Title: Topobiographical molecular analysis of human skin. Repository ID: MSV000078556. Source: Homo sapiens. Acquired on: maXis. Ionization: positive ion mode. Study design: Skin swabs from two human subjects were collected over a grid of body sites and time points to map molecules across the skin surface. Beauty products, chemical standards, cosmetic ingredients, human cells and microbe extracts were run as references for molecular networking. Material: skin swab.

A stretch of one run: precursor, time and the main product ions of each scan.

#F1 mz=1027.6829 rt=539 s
207.112 (0.07)
309.092 (0.09)
365.138 (1.00)
366.139 (0.20)
367.139 (0.14)
381.130 (0.09)
495.267 (0.14)
498.334 (0.07)
575.366 (0.09)
630.108 (0.08)
641.317 (0.07)
685.442 (0.11)
686.422 (0.06)
687.410 (0.08)
687.422 (0.07)
1006.422 (0.08)

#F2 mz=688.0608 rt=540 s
99.080 (0.06)
105.067 (0.06)
107.969 (0.06)
117.088 (0.07)
227.202 (0.06)
233.178 (0.06)
255.225 (0.07)
290.742 (0.08)
311.221 (0.06)
337.104 (0.06)
345.208 (0.06)
354.186 (0.07)
365.134 (0.08)
367.202 (0.06)
387.033 (0.06)
389.246 (0.06)
461.822 (0.07)
536.248 (0.07)
677.501 (0.06)
677.537 (0.09)
679.479 (0.06)
684.822 (0.06)
684.973 (0.08)
685.440 (1.00)
685.520 (0.23)
686.014 (0.31)
686.440 (0.62)
686.508 (0.19)

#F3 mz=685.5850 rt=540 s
115.075 (0.28)
154.106 (0.30)
157.119 (0.35)
233.175 (0.26)
243.100 (0.28)
293.243 (0.27)
295.214 (0.41)
309.286 (0.33)
337.107 (0.43)
347.250 (0.26)
365.135 (0.30)
367.144 (0.26)
401.223 (0.28)
407.282 (0.32)
435.177 (0.26)
481.380 (0.26)
496.269 (0.59)
497.265 (0.42)
522.848 (0.28)
532.865 (0.31)
553.342 (0.49)
631.487 (0.27)
664.458 (0.33)
665.454 (1.00)
678.039 (0.30)
682.840 (0.31)
683.174 (0.28)
683.468 (0.27)

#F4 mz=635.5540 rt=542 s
115.114 (0.36)
117.093 (0.28)
233.193 (0.23)
242.232 (0.30)
255.224 (0.26)
269.156 (0.23)
269.722 (0.37)
299.239 (0.33)
328.255 (0.23)
365.142 (0.52)
366.135 (0.34)
382.785 (0.24)
413.367 (0.29)
415.366 (0.31)
463.354 (0.24)
480.380 (0.25)
503.334 (0.29)
587.104 (0.26)
616.452 (0.24)
626.424 (0.25)
626.967 (1.00)
627.474 (0.71)
629.964 (0.28)
633.419 (0.28)
633.474 (0.48)
633.705 (0.23)
633.871 (0.24)

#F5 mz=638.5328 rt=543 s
173.100 (0.11)
173.154 (0.28)
175.135 (0.15)
231.199 (0.11)
236.141 (0.12)
243.170 (0.10)
272.192 (0.11)
273.200 (0.12)
310.235 (0.10)
320.171 (0.10)
325.196 (0.14)
338.107 (0.15)
346.209 (0.11)
366.923 (0.10)
387.287 (0.10)
429.274 (0.13)
512.362 (0.11)
564.425 (0.10)
573.707 (0.10)
581.701 (0.11)
626.970 (0.29)
627.482 (0.12)
627.979 (0.18)
629.449 (0.18)
635.491 (0.50)
635.989 (1.00)
636.489 (0.25)
636.994 (0.28)

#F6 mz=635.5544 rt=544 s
115.115 (0.27)
159.137 (0.25)
173.152 (0.80)
212.178 (0.25)
231.195 (0.55)
233.175 (0.36)
233.931 (0.31)
243.177 (0.24)
261.207 (0.26)
269.715 (0.44)
298.743 (0.37)
309.217 (0.26)
321.108 (0.25)
327.770 (0.23)
337.106 (0.38)
365.133 (0.28)
365.789 (0.25)
465.915 (0.26)
532.405 (0.25)
617.445 (0.32)
626.975 (0.95)
627.477 (1.00)
627.984 (0.33)
628.483 (0.24)
629.447 (0.66)
629.950 (0.57)
632.500 (0.24)
633.413 (0.27)

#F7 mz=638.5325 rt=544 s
115.114 (0.11)
173.153 (0.21)
215.154 (0.08)
231.194 (0.09)
233.173 (0.10)
243.180 (0.11)
269.723 (0.11)
325.195 (0.10)
337.099 (0.21)
349.256 (0.15)
366.289 (0.07)
405.323 (0.07)
499.385 (0.08)
615.180 (0.07)
621.419 (0.08)
626.970 (0.38)
627.473 (0.15)
627.990 (0.15)
629.447 (0.15)
629.951 (0.12)
630.476 (0.08)
634.697 (0.07)
635.488 (1.00)
635.989 (0.95)
636.491 (0.34)
636.991 (0.31)

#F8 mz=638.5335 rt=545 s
115.112 (0.12)
117.092 (0.10)
173.154 (0.16)
174.158 (0.06)
175.134 (0.05)
214.153 (0.08)
231.198 (0.13)
233.171 (0.05)
241.206 (0.04)
243.180 (0.10)
269.724 (0.10)
272.195 (0.06)
289.236 (0.06)
309.230 (0.04)
327.762 (0.04)
369.260 (0.05)
626.979 (0.19)
627.479 (0.15)
627.975 (0.08)
629.443 (0.14)
629.955 (0.08)
630.452 (0.07)
630.948 (0.05)
635.344 (0.05)
635.487 (1.00)
635.989 (0.81)
636.495 (0.58)
637.000 (0.24)

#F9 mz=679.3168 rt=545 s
337.105 (0.51)
338.107 (0.14)
365.135 (1.00)
366.141 (0.23)
439.203 (0.05)
663.454 (0.07)
664.451 (0.06)

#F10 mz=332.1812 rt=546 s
105.034 (0.28)
107.967 (0.04)
127.115 (0.05)
149.060 (1.00)
149.101 (0.05)
150.062 (0.16)
151.065 (0.08)
167.102 (0.05)
277.197 (0.05)
295.152 (0.05)

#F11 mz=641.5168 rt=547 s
117.090 (0.04)
173.155 (0.10)
214.158 (0.04)
231.190 (0.05)
243.175 (0.04)
272.196 (0.09)
629.449 (0.06)
629.961 (0.08)
630.452 (0.05)
637.966 (0.95)
638.470 (1.00)
638.971 (0.74)
639.472 (0.24)
639.969 (0.11)

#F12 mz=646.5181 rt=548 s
113.062 (0.08)
117.092 (0.10)
159.135 (0.07)
190.937 (0.09)
253.218 (0.07)
255.152 (0.07)
281.257 (0.07)
284.283 (0.08)
303.891 (0.07)
307.145 (0.09)
307.859 (0.07)
326.190 (0.07)
329.912 (0.07)
333.154 (0.08)
337.105 (1.00)
365.131 (0.08)
391.214 (0.08)
407.370 (0.07)
413.374 (0.08)
561.409 (0.10)
627.983 (0.08)
642.467 (0.08)
643.483 (0.18)
644.127 (0.16)
644.446 (0.10)
644.494 (0.13)
644.810 (0.10)
644.850 (0.08)

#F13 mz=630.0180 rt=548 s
115.112 (0.48)
117.092 (0.16)
173.152 (0.80)
174.161 (0.27)
175.132 (0.20)
214.154 (0.15)
231.198 (0.18)
241.196 (0.18)
243.172 (0.26)
269.717 (0.19)
270.218 (0.20)
272.192 (0.23)
272.702 (0.23)
289.235 (0.23)
291.220 (0.24)
298.739 (0.22)
299.246 (0.21)
328.262 (0.20)
349.275 (0.16)
356.779 (0.19)
411.363 (0.24)
429.267 (0.17)
488.331 (0.16)
626.978 (0.73)
627.477 (1.00)
627.972 (0.21)
628.471 (0.21)
628.486 (0.32)

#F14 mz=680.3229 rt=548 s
337.105 (0.42)
338.107 (0.14)
365.137 (1.00)
366.140 (0.20)

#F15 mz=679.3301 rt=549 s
337.104 (0.41)
338.110 (0.12)
365.135 (1.00)
366.138 (0.21)
367.145 (0.05)

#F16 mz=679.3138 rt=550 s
337.106 (0.51)
338.109 (0.14)
365.136 (1.00)
366.139 (0.21)
367.138 (0.07)

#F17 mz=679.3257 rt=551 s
337.105 (0.61)
338.108 (0.15)
365.136 (1.00)
366.139 (0.30)

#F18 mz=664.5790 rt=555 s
99.042 (0.33)
117.092 (0.55)
173.154 (0.51)
181.129 (0.31)
231.195 (0.28)
233.165 (0.28)
266.894 (0.31)
272.200 (0.31)
279.236 (0.28)
290.735 (0.41)
301.218 (0.31)
321.078 (0.29)
325.199 (0.29)
330.228 (0.32)
353.073 (0.35)
357.208 (0.32)
365.137 (1.00)
409.676 (0.31)
495.271 (0.32)
644.950 (0.31)
655.994 (0.49)
656.488 (0.45)
659.150 (0.35)
659.186 (0.38)
661.831 (0.47)
662.169 (0.33)
662.458 (0.33)
662.500 (0.33)

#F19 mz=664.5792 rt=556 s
117.091 (0.35)
173.152 (0.33)
175.133 (0.25)
193.152 (0.22)
231.148 (0.18)
269.875 (0.18)
289.244 (0.27)
298.739 (0.46)
313.203 (0.25)
319.201 (0.18)
330.282 (0.20)
337.099 (0.25)
350.942 (0.20)
353.080 (0.30)
361.244 (0.18)
365.134 (0.41)
387.287 (0.19)
447.298 (0.22)
473.386 (0.19)
649.595 (0.20)
655.998 (1.00)
656.494 (0.44)
657.002 (0.42)
658.483 (0.28)
658.992 (0.25)
661.462 (0.35)
662.151 (0.19)

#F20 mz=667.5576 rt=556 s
115.076 (0.07)
173.152 (0.26)
197.118 (0.06)
231.199 (0.07)
233.173 (0.10)
261.208 (0.07)
289.234 (0.08)
291.217 (0.08)
328.756 (0.07)
328.911 (0.07)
353.078 (0.07)
365.129 (0.17)
371.239 (0.09)
621.434 (0.09)
632.655 (0.07)
656.001 (0.16)
656.077 (0.06)
656.128 (0.08)
658.468 (0.06)
658.971 (0.11)
659.457 (0.06)
664.158 (0.11)
664.511 (1.00)
665.013 (0.59)
665.516 (0.74)
666.014 (0.27)

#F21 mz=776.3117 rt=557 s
149.044 (0.07)
207.033 (0.10)
209.007 (0.08)
223.063 (0.33)
225.043 (0.11)
225.070 (0.10)
267.003 (0.14)
281.051 (0.12)
285.011 (0.13)
297.081 (0.22)
299.062 (0.25)
300.063 (0.09)
355.071 (0.24)
356.068 (0.09)
359.028 (0.08)
365.140 (0.10)
371.102 (1.00)
372.100 (0.49)
373.097 (0.17)
374.099 (0.08)
389.113 (0.10)
429.086 (0.10)
445.121 (0.45)
446.121 (0.25)
447.116 (0.23)
503.109 (0.16)
519.132 (0.09)
743.184 (0.08)

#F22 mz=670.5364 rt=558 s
173.155 (0.11)
243.177 (0.04)
369.263 (0.05)
658.975 (0.04)
666.987 (1.00)
667.490 (0.94)
667.990 (0.58)
668.494 (0.29)
668.999 (0.07)

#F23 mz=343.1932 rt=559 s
105.033 (0.27)
163.076 (1.00)
164.081 (0.13)

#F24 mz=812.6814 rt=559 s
97.101 (0.05)
99.082 (0.06)
115.112 (0.09)
117.091 (0.16)
173.154 (0.15)
174.157 (0.06)
175.134 (0.09)
192.942 (0.06)
223.020 (0.06)
231.197 (0.14)
269.715 (0.06)
291.220 (0.10)
319.180 (0.06)
337.037 (0.07)
337.108 (0.10)
365.135 (0.55)
367.150 (0.06)
499.351 (0.13)
500.339 (0.12)
601.114 (0.07)
808.629 (0.07)
809.096 (0.06)
809.537 (0.08)
809.614 (1.00)
810.118 (0.77)
810.426 (0.06)
810.614 (0.63)
811.115 (0.23)

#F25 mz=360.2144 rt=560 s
105.034 (0.29)
107.965 (0.05)
163.075 (1.00)
164.078 (0.13)

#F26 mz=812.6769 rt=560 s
117.092 (0.10)
173.153 (0.28)
175.134 (0.04)
176.134 (0.04)
214.155 (0.08)
231.196 (0.09)
233.171 (0.06)
234.180 (0.05)
298.753 (0.05)
301.242 (0.05)
328.918 (0.05)
337.109 (0.06)
347.286 (0.06)
349.294 (0.05)
365.135 (0.26)
366.136 (0.07)
409.057 (0.05)
429.286 (0.05)
499.324 (0.06)
515.377 (0.05)
531.135 (0.04)
801.087 (0.07)
809.612 (1.00)
809.794 (0.06)
810.115 (0.65)
810.613 (0.71)
810.909 (0.05)
811.117 (0.39)

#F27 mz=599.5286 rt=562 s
122.106 (0.08)
133.102 (0.07)
135.119 (0.13)
144.072 (0.07)
149.093 (0.07)
151.139 (0.07)
153.165 (0.07)
159.079 (0.07)
171.122 (0.07)
185.076 (0.08)
185.130 (0.08)
219.208 (0.08)
246.118 (0.07)
275.264 (0.07)
277.172 (0.09)
284.162 (0.08)
285.269 (0.09)
295.192 (0.27)
299.257 (0.07)
313.874 (0.07)
344.915 (0.07)
365.131 (0.21)
411.362 (1.00)
411.414 (0.08)
412.364 (0.47)
413.374 (0.15)
430.205 (0.07)
531.401 (0.07)

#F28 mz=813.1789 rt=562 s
89.062 (0.08)
115.110 (0.15)
117.092 (0.06)
173.153 (0.11)
185.130 (0.11)
231.195 (0.10)
233.176 (0.18)
269.715 (0.06)
298.759 (0.08)
337.103 (0.09)
355.275 (0.06)
365.133 (0.07)
366.142 (0.07)
464.024 (0.08)
499.368 (0.16)
500.383 (0.07)
500.774 (0.07)
501.382 (0.08)
643.435 (0.08)
644.429 (0.07)
733.505 (0.09)
809.618 (0.46)
810.113 (1.00)
810.246 (0.09)
810.427 (0.07)
810.622 (0.62)
811.115 (0.19)
811.200 (0.12)

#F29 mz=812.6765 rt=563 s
115.112 (0.21)
116.116 (0.06)
117.091 (0.09)
121.109 (0.05)
160.143 (0.05)
173.154 (0.23)
174.159 (0.10)
175.133 (0.08)
176.139 (0.06)
214.159 (0.07)
215.105 (0.05)
231.196 (0.07)
232.207 (0.07)
234.202 (0.05)
255.160 (0.06)
283.261 (0.06)
347.281 (0.05)
365.137 (0.07)
387.274 (0.09)
429.274 (0.05)
467.341 (0.07)
753.354 (0.05)
802.619 (0.07)
803.605 (0.12)
809.615 (0.88)
810.114 (1.00)
810.616 (0.53)
811.121 (0.20)

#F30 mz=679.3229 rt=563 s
337.104 (0.60)
338.107 (0.11)
339.110 (0.06)
365.137 (1.00)
366.139 (0.28)
367.140 (0.05)
